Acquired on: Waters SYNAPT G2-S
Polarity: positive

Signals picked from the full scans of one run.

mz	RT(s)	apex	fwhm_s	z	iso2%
224.913	1292	6.6e2	56	-	-
286.917	1292	3.8e2	67	-	-
325.834	1292	3.3e2	153	-	-
280.867	1292	2.8e2	39	-	-
332.845	1292	2.7e2	75	-	-
419.784	1292	2.2e2	36	-	-
287.850	1292	2.1e2	39	-	-
407.811	1292	1.6e2	36	-	-
336.853	1292	1.5e2	52	-	-
184.886	1295	8.8e2	48	-	-
201.885	1295	6.6e2	31	-	-
367.829	1295	6.5e2	72	-	-
347.848	1295	5.0e2	44	-	-
217.860	1295	4.9e2	67	-	-
156.890	1295	4.1e2	92	-	-
268.881	1295	2.5e2	41	-	-
222.907	1295	2.3e2	48	-	-
355.801	1295	2.1e2	95	-	-
439.788	1300	4.7e2	28	-	-
324.836	1300	3.1e2	79	-	-
382.831	1300	2.6e2	75	-	-
447.805	1300	2.6e2	72	-	-
461.765	1300	2.1e2	39	-	-
537.782	1300	1.9e2	39	-	-
412.760	1300	1.8e2	44	-	-
465.808	1300	1.5e2	24	-	-
315.878	1300	1.4e2	48	-	-
150.915	1303	7.5e2	28	-	-
357.809	1303	3.5e2	39	-	-
341.834	1303	3.5e2	39	-	-
387.833	1303	3.5e2	28	-	-
286.880	1303	2.8e2	103	-	-
477.781	1303	2.7e2	41	-	-
226.899	1303	2.5e2	48	-	-
219.898	1303	2.0e2	31	-	-
191.929	1303	1.7e2	36	-	-
429.232	1303	1.6e2	36	-	-
363.789	1303	1.4e2	24	-	-
363.862	1308	5.2e2	129	-	-
407.792	1308	3.8e2	35	-	-
457.769	1308	3.7e2	31	-	-
375.815	1308	2.6e2	31	-	-
475.807	1308	2.2e2	123	-	-
158.963	1311	7.4e2	36	-	-
269.874	1311	5.0e2	116	-	-
309.868	1311	4.7e2	80	-	-
316.870	1311	3.8e2	48	-	-
350.824	1311	3.6e2	103	-	-
445.802	1311	2.9e2	51	-	-
467.792	1311	2.7e2	125	-	-
294.832	1311	2.5e2	77	-	-
418.780	1311	2.4e2	56	-	-
226.909	1311	2.0e2	24	-	-
281.867	1311	1.9e2	48	-	-
354.866	1311	1.9e2	24	-	-
554.745	1311	1.5e2	31	-	-
418.878	1316	2.6e2	87	-	-
387.807	1316	2.1e2	24	-	-
369.837	1319	5.4e2	28	-	-
309.935	1319	5.2e2	211	-	-
360.882	1319	4.7e2	56	-	-
241.881	1319	4.4e2	80	-	-
286.922	1319	4.4e2	31	-	-
302.853	1319	3.9e2	39	-	-
380.822	1319	2.8e2	31	-	-
437.820	1319	2.8e2	120	-	-
382.862	1319	2.5e2	108	-	-
470.791	1319	2.2e2	28	-	-
447.778	1319	2.0e2	39	-	-
364.858	1319	1.4e2	24	-	-
267.876	1323	6.2e2	67	-	-
419.778	1323	3.3e2	44	-	-
157.898	1323	2.9e2	48	-	-
411.791	1323	2.5e2	64	-	-
379.788	1323	2.0e2	28	-	-
464.778	1323	1.7e2	49	-	-
357.802	1323	1.6e2	28	-	-
468.748	1323	1.6e2	28	-	-
357.844	1328	6.8e2	31	-	-
270.907	1328	6.4e2	28	-	-
308.870	1328	5.2e2	160	-	-
462.777	1328	3.7e2	39	-	-
389.811	1328	3.2e2	84	-	-
309.857	1328	3.1e2	36	-	-
381.822	1328	2.3e2	41	-	-
408.790	1328	2.1e2	64	-	-
434.783	1328	2.1e2	123	-	-
370.049	1328	1.8e2	23	-	-
207.904	1331	4.1e2	48	-	-
387.839	1331	3.2e2	31	-	-
234.904	1331	3.0e2	36	-	-
219.934	1331	2.9e2	36	-	-
216.941	1331	2.8e2	143	-	-
192.941	1331	2.8e2	64	-	-
226.907	1331	2.6e2	20	-	-
264.862	1336	3.6e2	75	-	-
456.761	1336	3.0e2	41	-	-
464.080	1336	2.5e2	36	-	-
340.846	1336	2.3e2	41	-	-
409.817	1336	2.3e2	24	-	-
314.848	1336	2.2e2	28	-	-
464.744	1336	2.0e2	33	-	-
425.792	1336	2.0e2	36	-	-
401.770	1336	1.6e2	33	-	-
347.821	1339	5.1e2	36	-	-
341.830	1339	2.8e2	59	-	-
193.931	1339	2.7e2	39	-	-
345.859	1339	2.2e2	44	-	-
319.844	1339	1.8e2	36	-	-
484.755	1339	1.5e2	36	-	-
492.778	1344	3.6e2	120	-	-
323.832	1344	3.3e2	36	-	-
368.834	1344	3.3e2	39	-	-
354.871	1344	2.9e2	41	-	-
330.843	1344	2.3e2	48	-	-
472.764	1344	2.1e2	41	-	-
191.940	1347	1.7e3	67	-	-
257.887	1347	5.1e2	108	-	-
399.794	1347	4.2e2	56	-	-
264.899	1347	3.8e2	64	-	-
331.848	1347	3.7e2	80	-	-
552.751	1347	3.4e2	123	-	-
286.879	1347	3.2e2	24	-	-
194.907	1347	3.0e2	39	-	-
477.775	1347	2.9e2	79	-	-
284.878	1347	1.5e2	41	-	-
301.849	1351	7.1e2	39	-	-
365.104	1351	4.5e2	59	-	-
348.064	1351	3.7e2	39	-	-
435.781	1351	2.8e2	48	-	-
664.164	1351	2.6e2	39	-	-
412.796	1351	2.6e2	116	-	-
164.931	1351	2.5e2	39	-	-
247.882	1351	2.4e2	59	-	-
397.831	1351	1.9e2	20	-	-
375.810	1351	1.9e2	56	-	-
311.855	1351	1.7e2	31	-	-
459.770	1351	1.3e2	49	-	-
275.890	1355	6.1e2	52	-	-
270.914	1355	2.9e2	36	-	-
276.909	1355	2.8e2	24	-	-
409.785	1355	2.2e2	59	-	-
457.771	1355	1.4e2	20	-	-
369.832	1359	7.7e2	154	-	-
257.149	1359	4.0e2	20	-	-
258.884	1359	3.6e2	52	-	-
392.822	1359	3.4e2	59	-	-
302.890	1359	3.1e2	147	-	-
235.873	1359	3.1e2	216	-	-
347.845	1359	2.7e2	28	-	-
141.960	1359	2.5e2	31	-	-
199.180	1359	1.9e2	56	-	-
332.949	1359	1.9e2	28	-	-
385.847	1364	8.1e2	52	-	-
363.816	1364	3.6e2	43	-	-
314.845	1364	3.3e2	31	-	-
304.895	1364	3.3e2	75	-	-
314.882	1364	2.7e2	33	-	-
419.775	1364	2.7e2	56	-	-
262.922	1364	2.1e2	59	-	-
377.852	1364	2.1e2	41	-	-
463.779	1364	2.1e2	35	-	-
270.977	1364	1.9e2	41	-	-
575.727	1364	1.7e2	43	-	-
340.837	1367	5.2e2	31	-	-
247.893	1367	4.5e2	39	-	-
223.907	1367	4.0e2	87	-	-
281.100	1367	3.1e2	103	-	-
133.912	1367	2.9e2	84	-	-
273.889	1367	2.6e2	75	-	-
441.791	1367	2.3e2	48	-	-
252.907	1367	2.2e2	64	-	-
244.909	1367	2.2e2	56	-	-
453.782	1367	2.0e2	48	-	-
243.882	1367	2.0e2	72	-	-
391.808	1372	2.4e2	24	-	-
400.804	1372	2.0e2	33	-	-
278.833	1372	1.7e2	24	-	-
335.866	1375	6.5e2	39	-	-
309.862	1375	4.5e2	31	-	-
196.912	1375	4.0e2	39	-	-
280.869	1375	3.7e2	71	-	-
267.879	1375	3.6e2	39	-	-
336.859	1375	2.9e2	44	-	-
260.888	1375	2.8e2	36	-	-
319.852	1375	2.5e2	20	-	-
367.802	1375	2.5e2	80	-	-
379.792	1375	2.0e2	15	-	-
373.819	1375	1.8e2	36	-	-
339.829	1379	5.4e2	28	-	-
240.879	1379	4.7e2	48	-	-
331.842	1379	2.7e2	87	-	-
310.872	1379	2.6e2	120	-	-
470.794	1379	2.3e2	139	-	-
202.894	1379	2.3e2	36	-	-
232.890	1379	2.1e2	36	-	-
417.780	1379	2.1e2	39	-	-
507.752	1379	2.1e2	105	-	-
602.726	1379	1.9e2	24	-	-
411.754	1379	1.7e2	31	-	-
362.820	1379	1.5e2	28	-	-
392.812	1383	4.5e2	95	-	-
408.824	1383	3.8e2	56	-	-
252.897	1383	3.7e2	15	-	-
270.902	1383	3.3e2	31	-	-
283.884	1383	2.8e2	39	-	-
422.855	1383	2.5e2	52	-	-
380.825	1383	2.1e2	59	-	-
228.934	1383	1.6e2	20	-	-
438.826	1387	2.4e2	21	-	-
241.877	1387	2.1e2	28	-	-
192.930	1387	2.1e2	75	-	-
280.835	1387	1.8e2	52	-	-
267.873	1391	6.4e2	100	-	-
350.890	1391	4.5e2	35	-	-
301.849	1391	4.2e2	36	-	-
330.850	1391	3.8e2	105	-	-
252.875	1391	3.1e2	28	-	-
395.794	1391	2.7e2	39	-	-
332.851	1391	2.4e2	24	-	-
405.846	1391	2.2e2	52	-	-
359.837	1391	2.1e2	35	-	-
222.959	1395	2.3e2	48	-	-
382.828	1395	2.1e2	28	-	-
343.835	1395	2.1e2	36	-	-
475.809	1400	2.8e2	41	-	-
552.742	1400	2.5e2	60	-	-
323.837	1400	2.2e2	56	-	-
464.775	1400	2.2e2	23	-	-
356.907	1400	2.0e2	56	-	-
181.932	1403	5.8e2	139	-	-
246.887	1403	3.8e2	79	-	-
262.921	1403	3.4e2	48	-	-
352.827	1403	3.3e2	87	-	-
219.860	1403	3.3e2	33	-	-
309.851	1403	3.1e2	44	-	-
193.929	1403	3.0e2	33	-	-
467.795	1403	2.2e2	20	-	-
306.893	1403	2.0e2	39	-	-
379.787	1403	2.0e2	51	-	-
158.964	1406	8.8e2	131	-	-
140.964	1406	6.1e2	20	-	-
255.879	1406	5.8e2	56	-	-
218.867	1406	5.0e2	36	-	-
297.832	1406	3.4e2	80	-	-
269.872	1406	3.1e2	33	-	-
412.763	1406	2.8e2	33	-	-
373.812	1406	2.1e2	36	-	-
664.163	1406	2.0e2	31	-	-
296.901	1411	4.8e2	31	-	-
246.862	1411	4.1e2	100	-	-
389.816	1411	3.5e2	59	-	-
424.894	1411	3.3e2	39	-	-
331.841	1411	2.7e2	28	-	-
295.843	1411	2.6e2	39	-	-
418.875	1411	2.4e2	28	-	-
376.853	1411	2.2e2	31	-	-
324.828	1411	2.1e2	20	-	-
422.854	1411	1.9e2	33	-	-
409.823	1411	1.9e2	71	-	-
170.926	1411	1.8e2	33	-	-
303.856	1411	1.4e2	33	-	-
135.003	1415	6.6e2	51	-	-
414.264	1415	6.1e2	43	-	-
367.829	1415	5.3e2	52	-	-
270.909	1415	4.7e2	33	-	-
318.852	1415	4.5e2	48	-	-
162.938	1415	4.1e2	120	-	-
200.926	1415	3.0e2	97	-	-
370.841	1415	2.9e2	77	-	-
297.870	1415	2.7e2	28	-	-
219.933	1415	2.3e2	31	-	-
403.811	1415	1.7e2	39	-	-
414.837	1415	1.5e2	16	-	-
252.904	1419	4.1e2	20	-	-
314.875	1419	3.6e2	41	-	-
468.756	1419	2.5e2	64	-	-
219.937	1419	2.5e2	56	-	-
286.916	1419	2.5e2	60	-	-
386.844	1419	2.5e2	92	-	-
354.867	1419	2.4e2	56	-	-
480.782	1419	1.8e2	36	-	-
454.785	1419	1.4e2	44	-	-
279.870	1423	6.2e2	36	-	-
309.866	1423	4.9e2	20	-	-
341.838	1423	3.5e2	108	-	-
314.844	1423	3.4e2	36	-	-
311.838	1423	3.3e2	31	-	-
251.869	1423	3.3e2	23	-	-
224.127	1423	2.9e2	28	-	-
411.760	1423	2.8e2	56	-	-
291.856	1423	2.1e2	36	-	-
370.052	1423	1.8e2	39	-	-
260.885	1423	1.8e2	28	-	-
195.119	1423	1.5e2	31	-	-
360.886	1428	7.9e2	36	-	-
401.806	1428	4.5e2	52	-	-
379.829	1428	3.6e2	56	-	-
332.848	1428	2.8e2	24	-	-
362.818	1428	2.7e2	15	-	-
320.858	1428	2.2e2	28	-	-
400.798	1428	2.2e2	48	-	-
149.907	1431	9.2e2	75	-	-
193.934	1431	4.6e2	28	-	-
317.818	1431	2.9e2	56	-	-
447.809	1431	2.6e2	43	-	-
140.968	1431	2.4e2	31	-	-
295.192	1431	1.8e2	43	-	-
323.828	1431	1.8e2	39	-	-
339.833	1434	8.0e2	128	-	-
330.843	1434	4.4e2	16	-	-
203.052	1434	3.0e2	44	-	-
266.860	1434	2.1e2	33	-	-
309.861	1439	4.1e2	35	-	-
194.906	1439	3.9e2	28	-	-
301.844	1439	3.9e2	44	-	-
331.846	1439	3.4e2	61	-	-
248.883	1439	3.0e2	39	-	-
371.807	1439	2.6e2	44	-	-
273.886	1439	2.5e2	36	-	-
385.808	1439	2.5e2	28	-	-
408.789	1439	2.2e2	35	-	-
412.801	1439	2.2e2	67	-	-
156.974	1439	2.0e2	36	-	-
247.894	1442	3.5e2	64	-	-
280.866	1442	3.5e2	39	-	-
368.837	1442	3.2e2	56	-	-
187.126	1442	1.8e2	48	-	-
278.836	1442	1.5e2	43	-	-
239.878	1447	3.6e2	35	-	-
389.810	1447	3.5e2	64	-	-
347.846	1447	3.0e2	33	-	-
391.819	1447	2.6e2	36	-	-
325.865	1447	2.5e2	28	-	-
445.801	1447	2.4e2	44	-	-
194.937	1447	2.1e2	35	-	-
216.937	1447	1.9e2	39	-	-
257.885	1451	4.0e2	39	-	-
441.294	1451	2.3e2	28	-	-
429.764	1451	2.0e2	41	-	-
412.760	1451	2.0e2	28	-	-
434.773	1451	2.0e2	20	-	-
354.831	1451	1.7e2	31	-	-
282.223	1451	1.6e2	28	-	-
311.834	1455	4.3e2	48	-	-
385.834	1455	4.2e2	33	-	-
339.828	1455	3.8e2	28	-	-
408.826	1455	3.0e2	23	-	-
316.869	1455	1.9e2	24	-	-
401.773	1455	1.6e2	52	-	-
262.857	1459	5.0e2	56	-	-
218.866	1459	4.8e2	28	-	-
305.867	1459	4.0e2	44	-	-
467.790	1459	3.1e2	48	-	-
226.898	1459	2.9e2	52	-	-
367.797	1459	2.6e2	24	-	-
112.956	1462	7.1e2	75	-	-
329.849	1462	5.4e2	24	-	-
252.906	1462	4.2e2	24	-	-
234.860	1462	4.0e2	41	-	-
312.836	1462	3.8e2	31	-	-
168.919	1462	3.4e2	12	-	-
242.886	1462	3.4e2	72	-	-
357.835	1462	2.8e2	24	-	-
357.809	1462	2.6e2	100	-	-
334.818	1467	3.3e2	31	-	-
340.838	1467	2.8e2	28	-	-
365.098	1467	2.7e2	28	-	-
474.767	1467	2.1e2	39	-	-
329.877	1467	2.1e2	36	-	-
256.926	1467	1.6e2	28	-	-
338.904	1467	1.6e2	51	-	-
269.869	1467	1.5e2	16	-	-
217.106	1470	3.5e2	20	-	-
381.821	1470	2.9e2	20	-	-
262.923	1470	2.7e2	52	-	-
387.811	1475	1.7e2	36	-	-
314.878	1479	3.6e2	39	-	-
347.812	1479	3.0e2	44	-	-
428.870	1479	2.0e2	31	-	-
310.873	1479	1.7e2	39	-	-
398.794	1479	1.6e2	28	-	-
